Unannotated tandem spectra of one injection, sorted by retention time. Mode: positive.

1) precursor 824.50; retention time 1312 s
Abundant [> 30 %]: m/z 814.5549,815.5566,805.5983,811.5314,817.5511,804.6207,803.4951,810.5475,819.5150,813.5574
Less abundant [5–30 %]: m/z 809.5390,808.5847,815.6763,184.0729,806.5911,820.5384,816.5372,800.5963

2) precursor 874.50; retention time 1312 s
Abundant [> 30 %]: m/z 853.5532,870.6060,852.5151,869.5554,871.5847,866.5565,855.6204,855.5143,851.5467,856.6221,860.5798,858.5972,872.5935,857.6119,859.5551,862.6138,850.6398,867.5826

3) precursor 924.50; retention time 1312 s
Abundant [> 30 %]: m/z 910.6129,915.6370,911.6090,507.2876,921.6263,920.6359,903.5932,922.0172,914.6401,491.3145,913.5703,913.4890,922.6638,904.4869,922.5447,907.2588,914.4158,307.2654

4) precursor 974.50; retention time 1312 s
Abundant [> 30 %]: m/z 954.6439,956.6354,545.2392,529.3285,505.3174,955.6393,523.2655,527.3163,489.3568,531.3481,507.2977,515.3644,952.6637,966.5205,513.3509,509.3787,557.3436,525.2895

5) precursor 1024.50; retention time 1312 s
Abundant [> 30 %]: m/z 1019.6662,1013.5847,567.2877,1009.5935,1010.5844,577.3849,1020.7181,1003.6368,579.3422,562.4284,1002.6787,1016.6801,561.4102,1013.7147,1017.6500,569.2971,1020.5984,541.3743

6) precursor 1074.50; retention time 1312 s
Abundant [> 30 %]: m/z 1067.6385,1068.6382,1063.6445,1065.6447,577.3925,1061.6200,1061.6937,561.4047,637.3188,619.3159,1069.6438,1064.6597,599.3529,531.3546,597.3453,1060.6079,1053.5839,1055.9769

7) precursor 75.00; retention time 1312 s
Abundant [> 30 %]: m/z 59.0478
Less abundant [5–30 %]: m/z 69.0438,53.0013,53.0388,70.0629,60.0448,61.0277,55.0525,51.0222
Low abundance [≤ 5 %]: m/z 65.0369,54.0397,50.0123,72.0808,72.0445,57.0305,67.9887,58.0299,55.0190

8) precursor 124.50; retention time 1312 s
Abundant [> 30 %]: m/z 59.0483,118.0841,65.0380,121.0262
Less abundant [5–30 %]: m/z 122.0925,91.0524,93.0555,73.0634,107.0711,109.0774,72.0796,77.0373,108.0801,79.0535,106.0637,58.0634,114.0893,121.0889

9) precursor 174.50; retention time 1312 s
Abundant [> 30 %]: m/z 158.1526,149.0209
Less abundant [5–30 %]: m/z 135.1059,107.0825,79.0529,73.0640,93.0653,158.0972,133.0990,57.0682,121.0978,91.0537,157.0863,59.0481,55.0527,152.1410,149.0994,170.0926

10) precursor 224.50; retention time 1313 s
Abundant [> 30 %]: m/z 205.1599,149.0248,93.0713
Less abundant [5–30 %]: m/z 217.1084,163.1482,220.1826,206.1623,133.0979,159.0692,155.0736,207.1723,121.1005,135.1190,81.0704,119.0860,161.1314,91.0538,131.0876

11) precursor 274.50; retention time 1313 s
Abundant [> 30 %]: m/z 149.0231
Less abundant [5–30 %]: m/z 150.0269,95.0859,81.0703,67.0545,263.2375,256.2954,205.0842,109.1016,270.2797
Low abundance [≤ 5 %]: m/z 57.0702,69.0706,135.1170,123.1167,93.0705,121.1010,133.1009,121.0279

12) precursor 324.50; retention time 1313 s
Abundant [> 30 %]: m/z 313.2757,314.2792,239.2386
Less abundant [5–30 %]: m/z 312.3633,57.0701,95.0863,71.0858,257.2479,240.2401,85.1011,109.1025,81.0704,83.0858,123.1161
Low abundance [≤ 5 %]: m/z 313.3735,315.2808,279.2326,97.1017

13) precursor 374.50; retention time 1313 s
Abundant [> 30 %]: m/z 353.2656,149.0217,354.2702
Less abundant [5–30 %]: m/z 369.2416,357.2700,363.3199,365.2930,129.0527,355.2778,359.2905,368.3161,361.3080,354.3387,338.3399,343.2632,341.0925,349.2875,121.0981

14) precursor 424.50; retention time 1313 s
Abundant [> 30 %]: m/z 387.3268,405.3359,403.3368,421.3362,388.3298,385.3114,417.3654
Less abundant [5–30 %]: m/z 419.3264,411.3263,401.3328,406.3407,413.3431,389.3362,377.3401,369.3158,404.3395,415.3373,149.0237

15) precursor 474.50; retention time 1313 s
Abundant [> 30 %]: m/z 431.3573,417.3741,463.3433,395.3545,449.3642,447.3506,467.3761,413.3438,465.3616,469.3321,461.3147,455.3670,223.1712,377.3434,429.3432,457.3687,279.2347,433.3672

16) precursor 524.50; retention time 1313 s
Abundant [> 30 %]: m/z 501.3968,519.4036,503.4109,505.3310,521.4214,517.3887,515.3741,507.3517,509.3813,513.3609,504.4174,502.4006,520.4109,522.4265,483.3865,485.4011,506.3361,475.3818

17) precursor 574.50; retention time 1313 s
Abundant [> 30 %]: m/z 559.3894,561.4142,557.3651,562.4176,551.3732,560.3939
Less abundant [5–30 %]: m/z 555.3505,558.3692,521.4244,553.3806,563.4290,519.4082,552.3810,539.4344,550.6333,571.3434,537.4191,563.2719

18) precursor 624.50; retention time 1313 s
Abundant [> 30 %]: m/z 611.4208,615.4601,605.4281,603.4047,621.4138,601.3876,610.1820,619.4064,613.4380,607.4422,616.4570,604.4084,279.2304,355.0699,609.4589,613.3241,611.1781,617.3864

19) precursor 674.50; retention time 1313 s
Abundant [> 30 %]: m/z 663.4469,651.4597,653.4379,664.4521,661.4174,650.4445,665.4400,652.4539,669.4017,671.4044,672.5300,659.3966,655.4484,353.2707,657.4175,660.4191
Less abundant [5–30 %]: m/z 651.2903,667.3987

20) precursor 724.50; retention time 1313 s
Abundant [> 30 %]: m/z 707.4996,716.5473,701.4315,708.5016,703.5546,706.5109,709.4983,705.4782
Less abundant [5–30 %]: m/z 184.0719,719.5067,717.5539,715.5120,721.5024,711.4574,718.5424,703.4129,710.5181,704.5642

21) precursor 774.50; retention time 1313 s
Abundant [> 30 %]: m/z 761.5750,760.5682,766.5148,769.5213,770.5226,768.5295,762.5783,759.2179,758.5443,751.4833
Less abundant [5–30 %]: m/z 757.5432,754.4803,758.2245,759.5731,184.0727,753.4708,760.2186,765.5266

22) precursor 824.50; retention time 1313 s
Abundant [> 30 %]: m/z 814.5690,815.5621,804.5848,801.5467,821.5306,805.6006,816.5635,803.4985,800.5952,808.5259,804.5025,818.6063,817.5447,803.5670,815.7043,812.5327,809.5002,822.5576

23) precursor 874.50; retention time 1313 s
Abundant [> 30 %]: m/z 871.5770,855.5480,869.5648,853.5314,870.6077,866.5861,872.5598,858.5308,854.5446,851.5231,850.5874,852.5320,857.5945,867.5786
Less abundant [5–30 %]: m/z 868.5557,862.4969,857.5071,867.5200

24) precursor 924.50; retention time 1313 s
Abundant [> 30 %]: m/z 914.6307,911.6014,479.3139,922.0113,489.3546,903.5570,900.6068,507.2842,906.2452,487.3438,499.2639,909.5999,902.4630,919.6584,463.3402,477.3536,461.3257,912.5950

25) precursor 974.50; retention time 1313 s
Abundant [> 30 %]: m/z 958.6574,955.6483,527.3044,543.2731,957.6084,954.6386,561.2213,507.2882,544.2867,545.2311,953.6362,952.6043,950.6199,963.5823,515.3129,487.3412,505.3307,531.3555

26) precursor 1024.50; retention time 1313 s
Abundant [> 30 %]: m/z 1019.6075,1010.5742,597.3631,561.2156,1021.5582,1022.7389,1011.6143,1008.6112,1012.6664,1004.6999,1001.6333,1013.5706,575.3459,1003.7125,1022.6551,1002.6884,1016.5698,577.3887

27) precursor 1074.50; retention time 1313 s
Abundant [> 30 %]: m/z 1067.6554,1053.6215,1059.6322,597.3373,1068.6794,611.3065,1063.6857,1055.6908,615.3351,1072.5569,1072.7576,1057.4934,1051.5392
Less abundant [5–30 %]: m/z 1061.6393,1063.5947,1069.5383,599.3618,1069.7107

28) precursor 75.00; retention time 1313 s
Abundant [> 30 %]: m/z 59.0500
Less abundant [5–30 %]: m/z 60.0445,53.0021,69.0446,58.8672,53.0388,70.0642,61.0293,72.0824,65.0388
Low abundance [≤ 5 %]: m/z 73.0668,51.0219,52.0245,55.0547,72.0440,58.0674,58.0277,68.0467

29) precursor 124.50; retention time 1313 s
Abundant [> 30 %]: m/z 59.0493,118.0877,65.0394,73.0662,108.0803,122.0959,77.0391,121.0294,91.0538,93.0581,55.0544,72.0819,106.0662
Less abundant [5–30 %]: m/z 121.0882,79.0538,120.0816,107.0753,89.0577

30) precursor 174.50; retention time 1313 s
Abundant [> 30 %]: m/z 158.1542
Less abundant [5–30 %]: m/z 149.0246,107.0852,73.0640,135.1049,79.0540,93.0688,102.0923,91.0540,159.0857,149.0957,121.1008,55.0549,158.0994,150.0257,105.0691,57.0697,164.1423

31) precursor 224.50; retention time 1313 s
Abundant [> 30 %]: m/z 205.1596,149.0242
Less abundant [5–30 %]: m/z 220.1827,93.0711,206.1634,163.1495,121.1012,219.1758,145.1013,107.0863,129.0709,95.0865,91.0550,177.1268,81.0704,207.1707,217.1097,149.0967

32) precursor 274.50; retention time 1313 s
Abundant [> 30 %]: m/z 149.0222
Less abundant [5–30 %]: m/z 150.0261,81.0698,270.2744,95.0850,67.0540,263.2378,205.0834,121.0279,245.2240,256.3002
Low abundance [≤ 5 %]: m/z 57.0691,135.1152,109.0995,121.1007,133.0982,123.1153,93.0700

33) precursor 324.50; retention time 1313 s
Abundant [> 30 %]: m/z 313.2732,239.2375,314.2786
Less abundant [5–30 %]: m/z 312.3630,257.2479,240.2417,57.0692,71.0849,95.0850,315.2809,85.0998,109.0993,81.0696,123.1158
Low abundance [≤ 5 %]: m/z 83.0846,69.0692,137.1320,221.2282

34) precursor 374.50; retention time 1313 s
Abundant [> 30 %]: m/z 353.2676,354.2737,149.0243
Less abundant [5–30 %]: m/z 369.2434,363.2994,361.3005,365.2823,347.2829,357.1645,355.2650,355.0736,338.3442,315.2759,133.0984,359.3059,129.0555,370.2485,343.2640

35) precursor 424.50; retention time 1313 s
Abundant [> 30 %]: m/z 387.3288,405.3378,403.3362,421.3335,401.3389,388.3333,411.3289,406.3429,417.3480
Less abundant [5–30 %]: m/z 385.3139,413.3437,419.3258,415.3414,407.3320,369.3169,377.3409,389.3387,391.3025

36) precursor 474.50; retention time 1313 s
Abundant [> 30 %]: m/z 431.3572,417.3738,395.3534,449.3642,223.1719,447.3505,463.3445,413.3439,467.3765,377.3427,469.3314,465.3641,455.3702,429.3394,279.2346,419.3560,457.3694,464.3618

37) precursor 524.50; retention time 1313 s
Abundant [> 30 %]: m/z 501.3977,503.4105,521.4232,519.4064,505.3329,517.3911,515.3747,509.3798,504.4167,502.4016,513.3613,507.3484,522.4280,520.4106,506.3358,483.3881,475.3818
Less abundant [5–30 %]: m/z 485.4010

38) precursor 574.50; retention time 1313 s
Abundant [> 30 %]: m/z 561.4106,559.3881,557.3656,562.4140,560.3940,521.4202,551.3728,558.3659
Less abundant [5–30 %]: m/z 555.3465,519.4051,539.4346,563.4247,537.4194,522.4241,552.3731,553.3834,279.2324,550.6263

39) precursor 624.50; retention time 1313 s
Abundant [> 30 %]: m/z 603.4084,615.4601,621.4186,605.4339,619.4023,601.3881,607.4465,610.1845,609.4434,355.0714,613.4445,604.4122,606.4341,620.4108,617.3645,613.3332,616.4644,611.1840

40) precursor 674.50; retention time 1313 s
Abundant [> 30 %]: m/z 663.4376,651.4572,661.4197,664.4442,659.3939,665.4427,657.4312,650.4488,671.4360,672.5275,652.4551,653.4463,669.3957,353.2653
Less abundant [5–30 %]: m/z 660.4254,667.4474,654.4452,655.4465

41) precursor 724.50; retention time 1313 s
Abundant [> 30 %]: m/z 707.5027,716.5485,721.4824,184.0724,701.4117,703.4429,705.4579
Less abundant [5–30 %]: m/z 706.5001,708.5030,715.4478,717.5519,709.4477,720.4970,719.5142,551.5049,716.4858,722.5042,702.5280

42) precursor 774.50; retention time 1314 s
Abundant [> 30 %]: m/z 760.5749,761.5885,755.4935,758.2276,769.5130,767.5087,771.5189
Less abundant [5–30 %]: m/z 759.2244,759.5626,750.5526,753.5195,758.5786,768.4942,184.0752,759.5097,766.5042,757.5142,463.3376

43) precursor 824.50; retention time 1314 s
Abundant [> 30 %]: m/z 815.5646,814.5627,804.5878,817.5425,803.5020,811.5032,821.5275,807.5529,822.5677,818.5404,805.6095,816.5458
Less abundant [5–30 %]: m/z 801.5775,810.5642,811.5681,809.5356,800.5861,813.5281

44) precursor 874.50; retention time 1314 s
Abundant [> 30 %]: m/z 870.6022,855.5449,869.5558,853.5497,857.5417,854.5582,861.5812,851.5505,867.5337,866.5790,852.5114,859.5651,871.6071,868.5646,856.5948,865.5971
Less abundant [5–30 %]: m/z 864.5289,872.5981

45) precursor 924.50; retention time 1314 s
Abundant [> 30 %]: m/z 910.6118,922.0172,915.6526,911.5988,507.2879,912.5526,902.4941,914.6407,904.5544,907.5667,905.5036,903.5153,479.3065,483.2989,505.2696,915.5923,911.2531,485.3041

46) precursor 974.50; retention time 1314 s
Abundant [> 30 %]: m/z 523.2589,545.2438,968.5996,505.3321,969.6361,525.2767,489.3583,529.3345,543.2804,951.6163,963.5774,533.3619,507.2953,952.6121,509.3792,958.6560,529.2696,955.6555

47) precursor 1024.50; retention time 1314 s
Abundant [> 30 %]: m/z 1011.5818,1015.5889,1021.5724,1012.5956,1022.7668,1003.7048,559.3978,577.3809,1002.6855,531.3357,1019.6540,553.3378,575.3545,1007.5406,583.2543,557.3628,569.3058,561.4130

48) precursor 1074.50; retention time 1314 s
Abundant [> 30 %]: m/z 1067.6553,1068.6553,1058.6296,1051.6406,1065.6810,1056.5984,1061.5573,1072.5759,1064.5814,1066.6426,637.3147,1061.6804,1062.6379,1051.5148,616.3536,1057.5756,597.3403
Less abundant [5–30 %]: m/z 1063.4966

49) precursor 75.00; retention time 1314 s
Abundant [> 30 %]: m/z 59.0493
Less abundant [5–30 %]: m/z 60.0457,53.0018,69.0454,61.0315,53.0392,57.0566,70.0679,73.0638
Low abundance [≤ 5 %]: m/z 51.0244,60.0823,72.0812,56.0478,55.0539,65.0384,53.9979,58.0650,58.8723

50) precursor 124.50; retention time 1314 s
Abundant [> 30 %]: m/z 59.0497,72.0817,118.0879,65.0393,73.0646,108.0801,58.0667,121.0294,77.0394,122.0971,91.0550
Less abundant [5–30 %]: m/z 121.0921,79.0540,107.0761,93.0563,55.0549,106.0663,67.0510

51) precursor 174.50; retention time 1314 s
Abundant [> 30 %]: m/z 158.1536,149.0237
Less abundant [5–30 %]: m/z 107.0869,91.0549,93.0681,79.0558,77.0382,158.0962,102.0912,170.0951,149.0962,135.1052,156.0802,163.1383,73.0645,105.0698,163.0389,133.0626

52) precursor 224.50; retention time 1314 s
Abundant [> 30 %]: m/z 205.1593,149.0241
Less abundant [5–30 %]: m/z 93.0706,163.1496,220.1837,107.0860,145.0995,219.1749,121.1010,79.0544,91.0546,119.0860,149.0970,187.1506,206.1645,177.1258,131.0855,207.1745

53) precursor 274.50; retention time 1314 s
Abundant [> 30 %]: m/z 149.0221
Less abundant [5–30 %]: m/z 150.0252,205.0839,270.2779,81.0695,263.2350,95.0848,256.2985,67.0536
Low abundance [≤ 5 %]: m/z 121.0273,57.0693,135.1154,121.1003,245.2245,109.0998,69.0690,251.1991,133.0997

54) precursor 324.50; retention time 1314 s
Abundant [> 30 %]: m/z 313.2749,314.2795,239.2380
Less abundant [5–30 %]: m/z 312.3618,57.0688,257.2478,71.0846,240.2418,95.0844,109.0997,123.1165
Low abundance [≤ 5 %]: m/z 315.2774,81.0683,313.3724,279.2388,85.0992,305.2528,147.0790

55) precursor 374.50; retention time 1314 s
Abundant [> 30 %]: m/z 353.2696,149.0235,354.2709
Less abundant [5–30 %]: m/z 369.2454,355.0753,357.2672,359.2924,355.2743,363.3060,371.2391,345.2808,129.0548,361.2714,365.3083,195.1257,368.3178,357.1560,354.3360

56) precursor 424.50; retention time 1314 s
Abundant [> 30 %]: m/z 405.3400,387.3284,403.3430,421.3319,415.3382,417.3557,388.3305,406.3423,419.3227,385.3130,411.3288,401.3353
Less abundant [5–30 %]: m/z 413.3443,149.0239,389.3394,369.3134,377.3385,199.1674

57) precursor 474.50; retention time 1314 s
Abundant [> 30 %]: m/z 431.3571,417.3725,395.3524,447.3507,449.3630,463.3452,467.3761,377.3431,223.1709,413.3423,469.3305,465.3608,455.3699,429.3423,279.2346,401.3427,389.3412,433.3702

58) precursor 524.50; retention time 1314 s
Abundant [> 30 %]: m/z 501.3940,503.4077,521.4194,519.4038,517.3889,505.3306,515.3721,522.4250,504.4142,507.3500,502.4011,509.3773,513.3560,485.3974,475.3810,493.3907
Less abundant [5–30 %]: m/z 520.4094,483.3840

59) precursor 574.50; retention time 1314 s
Abundant [> 30 %]: m/z 561.4133,559.3884,557.3656,562.4167,560.3931,521.4225,551.3735
Less abundant [5–30 %]: m/z 558.3711,555.3498,539.4337,563.4268,553.3862,519.4077,537.4188,552.3807,522.4258,550.6284,503.4112

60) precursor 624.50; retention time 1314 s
Abundant [> 30 %]: m/z 603.4089,615.4594,621.4146,605.4268,601.3912,611.4260,617.4034,610.1843,607.4468,609.4678,613.4424,619.4053,613.3311,604.4092,611.1816,355.0726,615.3498,616.4614

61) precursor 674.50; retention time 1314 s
Abundant [> 30 %]: m/z 663.4431,651.4598,661.4214,665.4433,664.4471,659.4108,672.5232,669.3998,650.4480,653.4415,671.4326,666.4504
Less abundant [5–30 %]: m/z 652.4668,655.4594,657.4437,662.4409,653.3124,607.3937

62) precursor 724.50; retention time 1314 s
Abundant [> 30 %]: m/z 707.5002,716.5488,701.4130,717.5374,709.4763,703.4612,708.5003,705.4681,184.0729,713.4608,706.5000,719.4906,702.4431,721.5059
Less abundant [5–30 %]: m/z 710.4576,714.4498,715.4698,453.3604

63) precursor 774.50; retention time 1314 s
Abundant [> 30 %]: m/z 760.5723,761.5670,762.5745,756.5388
Less abundant [5–30 %]: m/z 771.5272,754.5500,757.4849,765.5341,758.2147,769.5191,763.5282,759.4677,184.0712,768.5023,758.5167,751.5221,770.5613,751.4747

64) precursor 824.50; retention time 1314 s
Abundant [> 30 %]: m/z 814.5449,804.5953,815.5420,803.5029,817.5018,816.5548,812.5214,810.5499,805.6136,809.5090,817.5863,818.6069,822.5650
Less abundant [5–30 %]: m/z 811.5012,802.5159,808.5884,801.5766,819.5642

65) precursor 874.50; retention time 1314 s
Abundant [> 30 %]: m/z 853.5332,855.5503,869.5543,866.5792,865.5169,851.5387,871.5668,867.5933,867.5284,857.5512,860.5037,858.5492,872.6127,854.5513,870.5715,852.5570
Less abundant [5–30 %]: m/z 870.6249,863.6184

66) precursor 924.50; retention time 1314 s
Abundant [> 30 %]: m/z 919.5938,910.6098,922.0064,911.6036,915.6603,913.6005,491.3141,909.5477,921.5980,901.5978,918.5651,914.6568,915.5676,918.6481,912.5990,906.6265,499.2660,902.5987

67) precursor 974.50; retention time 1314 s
Abundant [> 30 %]: m/z 545.2402,963.6125,954.6270,969.6016,955.6467,523.2564,507.2867,960.5906,967.5123,957.6322,956.6483,970.6647,968.5403,959.4368,531.3488
Less abundant [5–30 %]: m/z 553.3259,546.2303,960.7322

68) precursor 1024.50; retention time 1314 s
Abundant [> 30 %]: m/z 599.3696,1007.5861,581.3465,1001.6293,1019.6674,1011.5827,561.2200,597.3495,1019.5491,1004.6890,595.3295,1012.5792,1021.7028,1003.7115,561.4140,545.2397,557.3550,1011.6898

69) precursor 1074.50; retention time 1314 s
Abundant [> 30 %]: m/z 1068.6333,1061.6707,1067.6428,1059.6646,543.2415,1065.6426,559.3832,1054.5637,1053.5632,1062.6888,561.4153,1052.6278,1056.6691,577.3856,597.3386,1066.6372,1060.5905,575.3797

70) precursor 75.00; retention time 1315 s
Abundant [> 30 %]: m/z 59.0498
Less abundant [5–30 %]: m/z 53.0022,69.0450,61.0288,53.0387,60.0485,70.0648,55.0550
Low abundance [≤ 5 %]: m/z 56.0502,60.0784,58.0286,67.0516,51.0250,65.0393,58.0665,72.0453,54.0062,72.0810

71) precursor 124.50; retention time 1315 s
Abundant [> 30 %]: m/z 59.0491,118.0862,73.0652,65.0383,93.0546,77.0385,108.0807,91.0535,121.0868,121.0298,79.0546,109.0112,122.0936,58.0665
Less abundant [5–30 %]: m/z 55.0546,106.0639,107.0768,67.0509

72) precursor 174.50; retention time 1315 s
Abundant [> 30 %]: m/z 158.1527
Less abundant [5–30 %]: m/z 149.0223,107.0850,79.0531,163.1333,105.0681,93.0682,91.0522,73.0639,149.0959,135.1073,57.0686,102.0907,159.1566,121.0982,59.0490,158.0943,123.0793

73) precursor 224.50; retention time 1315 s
Abundant [> 30 %]: m/z 205.1577,149.0215,220.1791,93.0689
Less abundant [5–30 %]: m/z 163.1463,145.0984,207.1708,81.0695,91.0539,121.1000,107.0845,129.0673,131.0834,95.0845,217.1099,67.0530,79.0535,109.1002

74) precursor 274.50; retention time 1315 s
Abundant [> 30 %]: m/z 149.0240
Less abundant [5–30 %]: m/z 150.0276,270.2787,205.0862,81.0703
Low abundance [≤ 5 %]: m/z 95.0861,121.0293,67.0551,256.3011,263.2391,57.0706,135.1177,121.1021,147.1159,123.1172,133.1010,109.1028,261.2224

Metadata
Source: Homo sapiens
MS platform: TripleTOF 5600+
Material: serum
Clinical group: NASH with hepatocellular carcinoma
Method: SWATH positive mode
Data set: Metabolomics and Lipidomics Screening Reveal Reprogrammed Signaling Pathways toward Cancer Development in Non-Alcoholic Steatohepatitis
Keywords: NASH, HCC, Cancer, Metabolomics
